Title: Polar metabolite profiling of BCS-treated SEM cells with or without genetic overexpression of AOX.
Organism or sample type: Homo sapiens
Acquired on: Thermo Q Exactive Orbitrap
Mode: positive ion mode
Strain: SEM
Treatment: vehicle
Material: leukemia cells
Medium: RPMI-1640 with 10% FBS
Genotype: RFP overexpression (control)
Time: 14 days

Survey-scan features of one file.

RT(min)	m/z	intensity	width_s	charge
7.23	640.030	1.1e5	7	-
7.23	244.081	1.1e5	7	-
7.23	358.122	9.4e4	6	-
7.23	283.078	9.3e4	13	-
7.23	100.075	9.0e4	22	-
7.23	245.112	8.7e4	18	-
7.23	111.044	8.1e4	10	-
7.23	221.112	8.1e4	51	-
7.23	409.083	7.7e4	12	-
7.23	195.076	6.8e4	15	-
7.23	174.075	6.4e4	16	-
7.23	294.081	6.3e4	7	-
7.23	291.154	6.2e4	7	-
7.23	210.100	6.1e4	57	-
7.23	385.085	6.0e4	6	-
7.23	76.088	5.9e4	9	-
7.23	602.994	5.7e4	9	-
7.23	152.070	5.6e4	65	-
7.23	388.252	5.0e4	69	-
7.23	168.065	5.0e4	42	-
7.23	756.969	4.9e4	6	-
7.23	140.070	4.7e4	7	-
7.23	354.036	4.2e4	9	-
7.23	171.089	4.1e4	7	-
7.25	538.003	6.3e5	9	1
7.25	190.107	6.0e5	12	-
7.25	387.101	3.0e5	10	-
7.25	187.107	3.0e5	10	-
7.25	155.010	2.2e5	10	-
7.25	217.081	2.1e5	13	-
7.25	433.106	1.3e5	10	-
7.25	127.050	1.2e5	10	-
7.25	202.070	1.1e5	15	-
7.25	176.128	9.3e4	22	-
7.25	304.148	9.1e4	9	-
7.25	176.992	8.6e4	10	-
7.25	154.049	8.2e4	13	-
7.25	277.102	7.4e4	19	-
7.25	159.112	6.4e4	10	-
7.25	81.044	5.8e4	128	-
